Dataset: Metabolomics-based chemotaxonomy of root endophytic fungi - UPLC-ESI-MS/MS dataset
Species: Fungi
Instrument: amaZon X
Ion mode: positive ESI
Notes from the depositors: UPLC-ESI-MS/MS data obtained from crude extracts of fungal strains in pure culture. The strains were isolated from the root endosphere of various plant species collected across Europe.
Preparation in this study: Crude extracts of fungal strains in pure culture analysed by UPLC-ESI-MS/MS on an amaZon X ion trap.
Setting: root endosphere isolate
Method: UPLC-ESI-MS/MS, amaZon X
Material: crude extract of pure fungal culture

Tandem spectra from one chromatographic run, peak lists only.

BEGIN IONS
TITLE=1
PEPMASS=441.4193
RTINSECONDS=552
161.1214 100
162.0951 46
163.0436 3
243.1149 4
262.1454 3
279.2405 16
280.2690 9
281.2186 3
338.0654 3
383.1976 2
389.3881 3
397.2552 14
405.2646 9
423.2292 12
424.2678 3
425.3071 9
END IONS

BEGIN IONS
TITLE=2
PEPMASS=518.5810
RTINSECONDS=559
184.0437 18
263.2176 3
270.0842 3
354.1159 3
356.2632 3
359.1502 3
366.0090 3
382.1155 3
405.2957 5
413.7509 3
414.1708 3
419.3318 6
420.2449 4
451.5246 3
458.1866 4
458.9655 3
472.2376 5
476.2034 3
482.1750 3
483.2311 6
484.0690 3
486.1375 11
487.1738 10
499.1889 15
500.2566 100
501.2827 32
502.2422 10
509.5863 3
END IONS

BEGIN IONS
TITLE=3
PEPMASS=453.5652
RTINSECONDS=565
160.1351 4
175.0997 100
176.1316 8
183.0219 3
229.2405 3
279.1967 5
300.1463 2
362.1993 2
364.0781 2
413.0444 3
414.1230 2
422.1974 2
425.2357 3
431.3256 3
434.2224 12
435.3001 10
436.2787 11
437.3199 5
END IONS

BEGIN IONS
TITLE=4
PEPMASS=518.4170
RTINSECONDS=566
175.1107 4
184.0480 29
342.1593 8
344.1543 6
360.1800 6
361.2328 5
366.1915 5
372.1766 4
374.1229 4
419.2091 7
431.2473 4
451.0762 4
471.1401 4
480.2003 7
481.0901 6
482.1957 17
483.2224 9
484.2438 6
485.1847 16
486.1497 56
487.1382 18
488.2480 4
491.2612 5
498.3783 16
499.2389 27
500.2130 100
501.2589 45
502.2260 7
END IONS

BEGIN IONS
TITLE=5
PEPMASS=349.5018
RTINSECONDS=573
189.0213 14
247.0416 5
330.2050 3
331.1740 100
332.1640 20
END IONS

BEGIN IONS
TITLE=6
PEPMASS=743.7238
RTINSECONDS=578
365.0739 9
367.1723 5
394.0540 6
395.0772 10
483.1045 8
509.1838 7
511.1366 8
513.1993 9
521.1185 6
525.1698 6
535.1838 9
537.1115 8
538.2264 6
539.1794 37
540.1587 14
541.1382 12
551.2075 16
553.1575 9
567.1294 13
569.1727 70
570.1937 19
683.2766 14
695.2709 10
713.3328 100
714.2953 29
715.3670 16
725.3109 12
726.2585 6
END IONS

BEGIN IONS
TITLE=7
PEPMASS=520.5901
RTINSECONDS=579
184.0389 100
185.0564 11
353.0375 2
501.3595 2
502.3005 70
503.3244 22
504.2796 4
END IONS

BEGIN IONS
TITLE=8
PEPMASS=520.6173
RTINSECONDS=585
184.0234 84
185.1059 7
328.2076 4
356.3168 3
365.1047 5
379.2312 2
415.3292 4
431.1795 6
432.2652 8
433.2446 3
460.2351 5
461.1639 4
477.1968 4
488.1758 2
492.2628 2
501.1489 4
501.4621 2
502.3027 100
503.2458 30
504.2393 8
END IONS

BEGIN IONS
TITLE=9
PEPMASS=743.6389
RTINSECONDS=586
365.1123 9
393.0516 7
395.1372 14
435.3543 12
483.1419 8
495.2639 9
509.1768 8
511.1569 9
525.1935 7
535.1862 6
537.1906 8
539.1663 38
540.2343 14
541.1691 15
551.1803 15
567.1553 14
569.1696 63
570.1993 15
581.1990 8
620.2786 8
683.3158 19
684.2704 7
695.3036 13
713.3130 100
714.2855 49
715.2960 11
725.3365 17
726.3868 9
END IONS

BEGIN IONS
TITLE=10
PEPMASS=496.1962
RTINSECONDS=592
191.9635 3
217.2069 2
232.0929 3
236.1018 8
371.1465 3
407.2845 2
460.2208 3
463.1556 2
464.3009 2
476.2850 11
477.2650 11
478.3401 100
479.2921 28
END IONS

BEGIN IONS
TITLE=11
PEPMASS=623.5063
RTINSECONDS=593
192.9679 7
213.0083 2
229.0351 2
263.0040 8
299.1322 15
312.9865 3
348.1700 3
349.1069 100
419.1704 48
468.1683 5
469.1285 58
603.2957 3
604.1721 5
605.3025 5
606.2898 2
621.3435 41
END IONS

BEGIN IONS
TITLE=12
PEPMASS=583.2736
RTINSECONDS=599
349.0506 2
350.1902 2
412.2406 2
494.0531 2
495.0398 3
507.8658 3
523.0020 13
523.9372 2
525.9736 3
532.0112 3
535.0942 3
537.0576 4
541.0201 100
542.0060 37
542.9745 7
547.1823 6
549.9941 7
551.1859 11
552.1570 5
552.9780 4
561.8878 3
565.0206 63
566.0227 16
566.2822 3
567.0066 6
END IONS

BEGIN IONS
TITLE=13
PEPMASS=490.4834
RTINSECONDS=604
230.0527 2
248.0436 3
256.1052 5
292.1156 5
298.1358 5
316.1165 3
436.2809 16
437.2525 6
454.2943 74
455.2715 24
456.3108 4
472.2834 100
473.2455 28
474.2639 5
END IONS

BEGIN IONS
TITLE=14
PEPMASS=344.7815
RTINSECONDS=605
102.0851 5
120.1272 14
135.1017 4
159.0522 4
174.0992 2
176.0522 5
189.9951 6
204.0314 6
218.1196 2
220.0143 8
232.0805 2
244.0885 2
254.0808 7
256.0572 2
292.1024 2
300.3141 19
301.2289 2
310.1520 23
328.1919 100
END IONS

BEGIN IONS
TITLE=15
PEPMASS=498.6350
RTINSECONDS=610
236.1345 11
480.3418 100
481.3103 34
482.3151 6
END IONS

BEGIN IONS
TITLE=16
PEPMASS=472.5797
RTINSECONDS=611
216.1022 3
316.0537 13
342.1184 3
454.2446 100
455.2441 34
456.2844 5
END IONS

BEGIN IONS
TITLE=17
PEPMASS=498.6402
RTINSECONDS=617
236.1222 10
457.0493 2
479.3379 3
480.3550 100
481.3412 35
482.2948 6
END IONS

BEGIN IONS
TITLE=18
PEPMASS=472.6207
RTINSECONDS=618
274.0662 2
291.0771 3
316.0983 13
342.1098 4
424.3329 2
426.1646 2
438.2304 3
440.3014 3
453.3643 7
454.2618 100
455.2550 36
456.2000 8
END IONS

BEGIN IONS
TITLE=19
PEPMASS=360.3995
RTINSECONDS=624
147.0991 2
156.0509 3
170.0704 5
175.1392 14
177.1635 8
186.0549 5
187.1721 2
203.1511 2
276.1960 2
318.1962 2
332.1957 33
333.1857 6
342.1623 100
343.1296 21
END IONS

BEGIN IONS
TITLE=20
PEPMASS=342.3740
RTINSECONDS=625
145.0947 8
156.0527 15
159.1264 7
170.0634 14
171.0563 6
173.1535 12
187.1237 12
211.1003 6
213.1387 43
225.0892 8
232.0192 7
246.0690 10
248.1260 6
253.0606 6
255.1153 9
272.0741 9
274.0862 15
281.2212 7
283.0854 22
286.1101 30
288.1188 100
289.1326 13
300.0916 64
301.1185 15
312.1573 12
314.1497 9
324.1310 18
325.1311 9
END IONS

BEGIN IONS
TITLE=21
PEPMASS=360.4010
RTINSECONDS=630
130.1025 3
156.0614 5
170.0515 5
175.1570 14
176.1105 3
177.1811 8
178.1990 2
186.0449 4
205.1682 4
288.1328 3
300.1202 3
318.1324 3
332.1810 37
333.1451 6
342.1677 100
343.1562 20
END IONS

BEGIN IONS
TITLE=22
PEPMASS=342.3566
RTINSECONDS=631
128.0657 9
145.1008 7
157.0716 7
170.0780 8
173.1109 13
187.1415 16
213.1964 18
224.0719 7
227.1679 12
234.0542 9
246.0692 9
248.1517 7
253.1178 15
255.2019 11
274.1182 12
279.0983 7
281.1354 11
283.0807 20
286.0968 22
287.1327 6
288.1160 100
289.1157 17
300.1064 77
301.0984 14
307.1162 7
312.0887 8
314.1754 6
324.1481 16
END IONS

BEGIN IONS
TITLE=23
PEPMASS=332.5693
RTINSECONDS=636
156.0008 5
170.0794 5
171.0674 2
177.1090 12
203.1092 4
217.1137 3
230.0627 6
231.1391 6
232.1063 3
240.2583 100
241.2196 12
242.0952 3
243.1921 5
244.1342 3
245.1131 3
295.1730 3
296.0859 3
313.2070 39
314.1754 8
END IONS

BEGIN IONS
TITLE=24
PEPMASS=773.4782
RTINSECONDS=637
413.1224 12
414.1413 6
415.1003 6
416.0787 8
539.1198 3
580.1011 7
596.0181 5
598.1069 6
599.0886 5
609.0956 35
610.0765 23
611.0641 8
691.4587 4
692.3575 4
693.3942 5
712.2889 4
713.2678 7
714.2312 5
724.2733 8
725.3296 5
741.2840 4
742.2408 100
743.2302 62
744.2290 18
745.2251 5
753.4366 6
754.3994 10
755.3565 9
END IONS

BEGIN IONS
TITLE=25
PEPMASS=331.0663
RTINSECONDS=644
117.0622 4
129.0877 5
137.1334 14
143.1230 3
162.1155 3
163.1245 3
177.0839 6
203.1253 3
215.1322 3
216.0650 8
223.1421 8
230.1363 40
231.1112 8
240.2430 8
242.1050 24
243.1327 5
244.1822 8
245.1173 4
255.1210 7
256.1348 10
257.1650 3
273.1607 8
274.1815 5
287.2057 10
294.1379 6
295.1678 10
312.1782 100
313.1662 28
END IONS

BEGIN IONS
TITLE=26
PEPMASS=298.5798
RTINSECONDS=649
103.0847 12
109.0724 26
120.9593 23
183.0542 68
188.9274 7
211.0492 2
219.0798 4
222.9966 38
236.1780 9
240.9887 6
242.1469 28
251.1774 5
253.1752 5
261.1783 7
268.3235 23
279.1794 100
END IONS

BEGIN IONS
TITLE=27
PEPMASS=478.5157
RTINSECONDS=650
191.9944 100
193.0477 8
218.0127 50
232.0220 15
235.9544 14
244.0429 18
246.9931 31
248.0406 39
259.9939 20
270.0465 34
272.0223 19
284.0970 8
286.0021 22
288.1574 8
296.1477 16
298.0352 22
312.0607 22
328.0038 10
336.0865 49
337.1094 16
338.1182 14
354.0858 100
355.1061 21
356.1034 50
357.0922 13
460.2034 58
461.2004 26
462.3966 12
END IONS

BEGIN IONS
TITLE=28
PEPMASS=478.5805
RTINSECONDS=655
191.9980 100
193.0068 12
217.9557 45
232.0161 8
235.9320 7
243.9984 14
247.0119 24
247.9614 26
257.9816 8
270.0146 33
271.0428 7
272.0613 16
286.0490 17
288.0203 10
298.0676 15
312.0353 28
313.9636 8
328.0712 12
336.1160 41
337.1172 13
338.0818 18
354.0619 72
355.0871 9
356.0991 32
357.1157 7
460.1765 52
461.1620 14
462.3459 8
END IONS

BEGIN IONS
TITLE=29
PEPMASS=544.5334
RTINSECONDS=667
173.1093 2
175.1010 12
187.1621 8
195.1291 4
197.1250 2
215.0892 3
237.1980 2
249.2044 2
251.1475 4
269.1671 5
377.2820 100
378.3009 36
379.3169 4
393.2917 23
394.2373 3
411.2731 17
412.2009 5
510.2399 5
511.2508 2
END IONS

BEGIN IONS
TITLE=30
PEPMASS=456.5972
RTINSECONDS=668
231.1750 18
232.1692 4
246.1257 2
292.1092 5
294.0349 5
315.1247 2
382.1772 2
400.2186 2
414.1452 4
420.2180 4
421.2852 3
425.3433 2
437.2341 3
438.2350 100
439.2099 32
440.2240 7
END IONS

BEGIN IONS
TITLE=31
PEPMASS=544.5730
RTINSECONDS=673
157.0947 3
173.1357 4
175.0240 6
179.0779 3
185.0512 3
189.1453 3
215.1610 3
227.1425 3
267.2153 4
268.9708 3
269.2026 4
293.2103 3
369.2109 3
372.1362 3
375.3420 3
377.2910 100
378.2791 20
379.3900 5
393.3071 20
394.3650 4
411.2703 16
498.2533 3
503.1664 3
510.2475 6
511.2908 3
525.3143 6
526.2631 5
527.1862 3
END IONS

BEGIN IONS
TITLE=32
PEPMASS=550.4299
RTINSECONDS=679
190.0106 6
236.0465 100
237.0932 21
238.0911 13
272.1166 4
281.3237 5
294.0339 11
294.9791 6
307.1771 7
377.2986 27
378.2929 7
380.0531 6
395.3159 16
396.1438 5
448.3609 4
472.9281 4
489.2425 5
497.3656 5
505.2488 6
509.1347 6
514.0906 5
515.2693 8
531.0398 5
532.3032 5
533.0540 11
533.3919 11
534.1885 16
534.6624 5
END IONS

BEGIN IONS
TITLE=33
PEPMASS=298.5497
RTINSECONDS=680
111.0846 45
135.0493 41
161.1468 67
183.0529 52
216.1781 44
220.9904 38
237.1156 25
242.9282 23
245.0229 82
251.8655 33
256.2213 37
261.1154 65
263.1779 76
278.9679 30
279.2941 100
280.2219 69
281.2414 42
287.9905 82
END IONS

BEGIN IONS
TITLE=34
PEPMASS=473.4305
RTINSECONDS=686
176.1081 3
217.0993 6
231.2668 4
245.1420 47
246.1696 5
247.1504 6
285.1279 4
289.2314 2
291.1663 30
292.0715 5
314.0840 13
360.3058 2
410.2637 3
413.3121 5
414.2024 2
427.2891 85
428.3258 18
429.2661 4
437.3094 4
438.2124 10
439.2074 5
440.2581 100
441.2449 78
442.2444 18
454.2089 12
455.2296 19
456.2230 17
457.2650 4
END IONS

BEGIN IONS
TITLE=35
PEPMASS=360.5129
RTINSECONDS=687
130.0043 2
154.1155 2
163.1329 4
170.0363 3
175.1671 10
177.1421 8
186.0022 4
187.1554 4
214.1157 2
268.2736 100
269.2961 26
276.0878 3
277.1158 2
288.1226 3
318.1900 4
332.1693 23
333.1746 7
341.3447 4
342.1703 51
343.1484 13
END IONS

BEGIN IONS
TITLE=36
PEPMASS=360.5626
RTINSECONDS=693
147.0923 5
156.0683 3
170.0408 4
175.0616 7
177.0361 10
186.0198 3
186.9892 3
189.1006 2
203.1760 3
205.1609 10
206.1907 3
211.9797 3
251.9592 3
254.1668 4
268.2858 100
269.2750 11
271.9166 2
276.1054 7
288.1457 6
289.2249 3
313.9844 2
314.2609 3
318.1551 3
332.1499 40
333.1534 3
341.1651 6
342.1616 92
343.1842 14
END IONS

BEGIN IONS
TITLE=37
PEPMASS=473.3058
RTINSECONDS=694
197.0863 9
217.1710 8
245.0822 11
266.1481 7
314.1205 34
315.1168 10
318.3211 6
321.2601 10
332.2128 7
347.1666 6
360.1583 18
374.3234 7
409.2478 10
426.2267 7
427.3059 15
428.2254 8
436.2729 6
437.3307 6
438.2414 26
439.2494 8
440.2882 20
441.2688 19
442.2161 9
453.2433 19
454.2435 86
455.3269 38
456.2363 100
457.2489 12
END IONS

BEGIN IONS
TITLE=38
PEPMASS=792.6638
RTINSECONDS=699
266.0327 10
284.0687 3
298.0705 8
316.0730 5
370.1496 34
371.1220 9
384.1336 46
385.1765 11
386.1004 3
388.1677 4
402.1727 6
459.1603 10
460.1783 4
531.1919 72
532.1624 19
545.1553 15
546.2247 6
549.1830 3
559.1607 72
560.2014 17
561.1576 4
575.1199 8
603.1965 4
631.2305 100
632.2166 33
645.1973 31
646.1785 10
720.2568 3
END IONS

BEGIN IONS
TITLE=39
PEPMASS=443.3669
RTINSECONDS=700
253.1528 4
257.1465 5
259.1540 5
261.0372 8
299.1891 6
311.2081 4
315.1930 11
333.1320 5
337.2292 9
360.1852 6
363.2202 5
379.2850 27
381.2778 16
382.3147 6
387.2428 8
389.2215 9
395.2160 6
396.3077 9
397.2746 7
405.1234 7
407.2843 32
408.2444 11
409.3350 12
413.3080 5
423.3103 60
424.2265 42
425.2802 100
426.2673 32
END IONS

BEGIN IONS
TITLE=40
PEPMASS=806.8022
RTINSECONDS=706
266.0882 8
284.1456 5
384.1439 71
385.1588 20
386.1443 4
402.1841 3
545.1782 30
546.2072 11
645.2394 100
646.2122 32
647.2057 3
END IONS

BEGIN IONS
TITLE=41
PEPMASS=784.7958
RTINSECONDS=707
234.1163 19
244.0871 43
245.1187 11
261.7045 2
262.0985 100
263.0555 15
280.2177 4
361.9168 2
362.1602 7
441.1378 3
494.7002 4
495.2078 4
505.0401 3
522.8364 2
523.2319 36
524.1890 3
540.3499 6
541.1632 21
542.1874 2
606.2827 3
623.2576 6
624.2209 8
756.3334 14
757.2357 7
782.8688 2
END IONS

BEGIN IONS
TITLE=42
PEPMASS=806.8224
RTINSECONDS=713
266.0834 8
267.1186 3
284.0803 3
384.1559 82
385.1786 17
386.1689 4
402.1498 4
545.2129 36
546.2081 12
547.1573 2
563.1968 3
645.2499 100
646.2252 33
647.1731 4
END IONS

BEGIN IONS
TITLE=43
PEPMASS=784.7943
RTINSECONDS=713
234.1136 9
244.1102 46
245.0920 9
262.0915 100
263.1190 9
280.0803 4
362.1604 14
495.2320 9
496.1598 2
505.2910 3
523.2220 20
524.2163 5
540.7119 3
541.1155 12
541.2285 3
542.0488 3
623.2552 9
624.1711 3
756.3416 9
757.2123 3
END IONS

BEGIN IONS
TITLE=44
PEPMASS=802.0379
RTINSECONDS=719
784.3552 100
785.3090 46
END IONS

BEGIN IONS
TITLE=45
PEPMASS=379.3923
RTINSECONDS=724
131.0912 10
143.0544 10
145.1119 24
147.1222 10
157.1293 10
159.1091 15
173.1631 11
185.1425 16
187.1249 11
199.1273 24
201.1316 10
211.1220 8
213.1439 15
225.1946 9
239.1721 14
253.1783 100
254.2048 13
255.1759 16
267.2023 9
271.2184 11
281.1614 16
283.2108 17
293.2219 8
295.2083 63
296.2101 10
309.2275 79
310.2247 19
323.2227 13
END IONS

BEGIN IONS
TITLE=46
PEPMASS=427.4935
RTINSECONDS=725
191.0853 3
225.1015 3
239.2056 6
255.1725 6
257.1672 5
265.1263 3
267.1373 12
279.1293 2
283.1627 10
285.1612 23
286.2065 4
297.1392 2
301.1579 7
302.1951 3
303.2303 4
311.1685 11
321.1206 3
325.2398 3
327.2255 2
339.2008 8
349.2772 4
363.2929 7
381.2944 26
382.2951 5
391.2593 24
392.2834 8
409.2636 100
410.2486 29
END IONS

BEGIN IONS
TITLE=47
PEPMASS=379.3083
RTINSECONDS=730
121.1367 13
145.1029 27
157.1104 41
159.0995 72
160.1617 13
171.1245 84
173.1478 11
185.0850 25
195.1242 11
197.1001 34
199.0795 25
211.0988 13
213.1465 17
227.1387 15
239.1112 13
251.1793 31
253.1483 100
254.1324 15
255.1544 12
269.1651 11
281.2036 17
293.1923 39
295.2090 65
296.1416 11
297.1929 10
307.2397 14
309.1934 54
310.1747 16
END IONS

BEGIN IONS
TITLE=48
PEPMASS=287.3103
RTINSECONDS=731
105.1312 3
121.1250 4
123.1179 9
133.1104 4
135.1194 7
137.1363 4
147.0078 5
149.0295 6
151.1498 4
156.0724 5
161.1346 19
163.0849 5
173.1838 5
175.0849 41
176.1052 8
185.1681 6
187.1315 3
189.1028 13
199.0936 7
203.1440 24
204.1174 5
213.1005 12
227.1169 4
231.0837 6
259.2126 4
267.1795 3
269.1689 100
270.1490 18
END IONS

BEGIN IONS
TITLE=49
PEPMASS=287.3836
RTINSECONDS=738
105.1099 4
107.0833 3
121.1386 5
123.1102 16
135.1420 12
137.1283 5
145.0630 4
147.0440 6
157.1612 4
161.0819 23
163.1377 9
173.0803 3
175.0865 42
176.0807 9
185.0502 4
187.1878 9
189.1160 27
199.1330 14
203.1600 13
213.1023 11
227.1434 5
229.1206 6
231.0934 12
241.0819 4
245.1859 7
268.1100 3
269.1897 100
270.2157 11
END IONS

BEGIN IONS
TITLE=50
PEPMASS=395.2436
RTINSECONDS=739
185.0706 11
211.2005 12
213.0669 11
227.1227 10
237.1763 14
240.9962 11
249.1105 12
251.0649 43
253.1155 13
267.0793 17
268.1624 10
269.1774 33
281.2999 10
292.2429 11
293.1226 26
293.2519 16
295.1341 14
297.1885 13
307.2012 35
309.2045 24
311.1646 45
323.1067 18
325.1119 12
335.1880 12
337.2773 16
375.2560 54
376.2461 28
377.2166 100
END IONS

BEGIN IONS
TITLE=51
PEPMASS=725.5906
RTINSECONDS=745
239.1547 3
251.1184 4
263.1298 2
277.1864 3
377.3040 2
399.3708 4
405.3389 14
409.2849 4
417.2754 20
418.3059 3
423.2869 12
435.3025 100
436.3196 28
453.2747 55
454.2700 14
677.3842 2
689.3347 6
690.4466 3
694.9820 2
695.2996 7
695.9676 2
696.2676 4
706.5829 4
707.1528 9
707.4274 10
708.2180 6
708.5986 5
721.4375 3
END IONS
